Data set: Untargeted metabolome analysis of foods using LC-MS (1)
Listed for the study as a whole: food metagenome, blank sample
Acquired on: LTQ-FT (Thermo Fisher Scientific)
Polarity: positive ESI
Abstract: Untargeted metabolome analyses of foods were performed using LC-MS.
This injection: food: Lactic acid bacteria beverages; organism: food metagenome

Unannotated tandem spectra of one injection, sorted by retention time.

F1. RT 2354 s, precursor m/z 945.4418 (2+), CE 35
mz = [1172.6770,1173.6628,718.3895,751.4219,1174.6802,700.3524,1285.6832,605.3665,1139.6069,534.3251,927.8498,1286.7335,478.3471,690.5026,701.3715,1527.7289,910.5834,719.5231,1140.6438,929.7021,752.5475,1487.7626,1528.7175,1412.7306,1400.6626,961.5944,1155.6233,962.6460];
RelativeIntensity = [100,59,24,24,18,17,17,13,11,10,9,9,8,8,8,8,7,7,7,7,7,7,6,6,6,6,5,5];

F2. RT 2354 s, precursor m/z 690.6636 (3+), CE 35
mz = [678.8859,673.0395,608.9358,582.9259,618.9838,1986.6456,1929.7463,1990.2751,1879.8109,624.9826,1908.3538,1984.7108,679.6532,1938.0043,666.9197,796.4374,873.7430,662.8674,886.7220,656.8520,1975.1608,895.6474,1979.8739,1987.3401,636.8056,868.8770,1999.4904,1994.8966];
RelativeIntensity = [100,16,14,13,11,10,9,7,7,7,7,5,5,5,4,4,4,4,3,3,3,3,3,2,2,2,2,2];

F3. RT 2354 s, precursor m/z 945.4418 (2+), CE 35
mz = [1173.6125,1174.6049,1172.6276,1887.1788,1286.7606,719.3370,718.3273,1175.6401,929.3286,1287.7386,751.4496,752.4645,1285.7257,700.2991,534.2567,606.3945,690.4111,1529.7430,962.4453,910.5959,1140.6904,1860.3307,930.4698,478.1921,605.3264,535.2152,701.4224,818.6057];
RelativeIntensity = [100,64,55,21,21,19,18,14,13,12,12,12,11,11,9,8,8,8,8,7,7,7,7,7,6,6,6,6];

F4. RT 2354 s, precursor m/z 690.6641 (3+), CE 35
mz = [678.8661,1986.5914,608.8314,618.8636,582.8568,672.8044,1989.6804,1946.9764,1970.4379,624.8570,1996.3293,1937.7455,1987.7352,662.9578,1967.5574,1983.3694,1980.9167,873.5649,886.5915,630.9138,1952.0120,1998.6326,656.9898,1957.1500,666.9444,1962.8469,1973.0782,1974.7101];
RelativeIntensity = [100,22,17,16,14,11,9,7,7,7,6,5,5,5,4,4,4,3,3,3,3,3,3,3,3,3,3,3];

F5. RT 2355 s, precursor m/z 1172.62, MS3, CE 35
mz = [1154.5752,961.6165,810.4946,1026.6033,751.4893,599.3820,943.5826,1137.0464,1155.6338,694.5751,792.5009,1008.4893,815.3620,1044.6089,695.4375,677.4115,478.3951,733.4685,581.3071,681.4431,479.1786,589.4363,405.4086,660.4355,879.1869,991.5100,696.5165,861.7266];
RelativeIntensity = [100,76,54,21,19,17,15,14,12,12,11,10,8,7,6,6,5,5,5,4,4,4,4,4,4,3,3,3];

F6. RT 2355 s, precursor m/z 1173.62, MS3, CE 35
mz = [1155.5762,1154.4797,962.5220,961.5359,811.5068,810.4412,943.5768,1045.5449,944.5111,751.4620,679.2801,650.4387,752.3546,599.2955,792.3166,696.4686,765.2715,678.2425,714.6150,1057.5090,858.5072,1044.2935,1064.6996,903.3947,897.4664,793.5031,1138.5173,458.4857];
RelativeIntensity = [100,66,59,40,37,33,29,26,20,18,17,15,15,13,13,12,12,11,11,11,10,10,10,9,9,8,8,7];

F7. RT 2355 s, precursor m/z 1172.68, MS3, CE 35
mz = [961.5697,1154.5571,810.5408,599.3312,1026.5870,1136.8966,943.4307,793.5760,1044.4597,724.1353,751.4745,733.4929,1155.5701,1136.1467,815.4241,1074.6414,1008.5625,713.1810,703.0969,605.4066,607.2558,695.5994,897.5374,694.6218,974.5951,479.2665,484.2158,677.4291];
RelativeIntensity = [100,90,87,29,18,18,16,14,13,13,13,10,10,9,9,8,8,7,7,6,6,6,6,5,5,5,5,5];

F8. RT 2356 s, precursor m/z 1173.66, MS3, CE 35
mz = [1155.6448,962.6935,811.3401,961.5870,810.4350,1045.4900,599.4104,713.5275,751.3195,833.7101,478.6441,834.6483,1027.2061,943.5304,946.7146,887.1766,660.3838,1009.6738,695.3517,1028.0422,752.3895,738.2112,485.3796,922.6869,928.6793,991.6010,865.5540,600.3953];
RelativeIntensity = [100,53,46,35,32,23,15,11,10,8,8,8,8,8,8,8,7,7,7,6,6,6,6,6,6,5,5,5];

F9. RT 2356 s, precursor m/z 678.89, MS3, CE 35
mz = [609.0318,618.8366,667.1575,263.1697,624.9012,619.6539,603.2326,651.1722,611.1081,613.1500,639.0289,300.9040,656.8835,439.8673,564.3950,655.4463,368.1446,625.7051,465.0342,668.5489,633.3004,610.2170,621.4932,624.1772];
RelativeIntensity = [100,66,20,16,14,8,6,4,4,4,3,3,3,3,3,2,2,2,2,1,1,1,1,1];

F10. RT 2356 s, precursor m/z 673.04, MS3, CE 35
mz = [657.1270,661.1701,619.1504,654.8777,263.2812,521.0109,605.6851,612.6633,430.8909,479.5139,644.9954,652.0712,650.7683,620.6796,617.5634,180.8119,264.3755,493.8649,213.9479,528.0158];
RelativeIntensity = [100,52,44,36,32,19,14,13,11,8,8,7,6,6,5,4,4,3,3,2];

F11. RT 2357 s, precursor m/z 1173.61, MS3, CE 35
mz = [1155.6516,961.4131,810.3116,750.5804,1154.7053,962.6992,751.6182,599.3201,941.5770,678.7168,436.9943,897.8099,962.0521,752.4484,793.4652,619.9327,1137.8832,868.2810,520.6493,803.5615,632.3173,535.9550,943.5791,376.7290,1045.5778,1009.7214,811.2809,1156.7654];
RelativeIntensity = [100,30,22,19,14,14,13,13,13,11,11,10,9,9,8,7,7,6,6,6,6,5,5,5,5,4,4,4];

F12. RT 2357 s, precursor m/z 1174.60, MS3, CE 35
mz = [962.5402,810.3979,1156.4548,1046.5103,944.9120,668.1166,812.3470,982.0343,695.3258,963.5450,503.5554,676.7866,795.3874,1028.4191,1157.7595,1009.5598,392.1599,1027.2310,752.7041,854.4664,715.0287,480.4248,601.4572,1010.3428,479.4139,600.4248,953.0685,816.7537];
RelativeIntensity = [100,91,88,48,44,44,43,28,27,27,26,23,21,21,21,18,17,16,16,16,15,15,14,14,13,13,12,12];
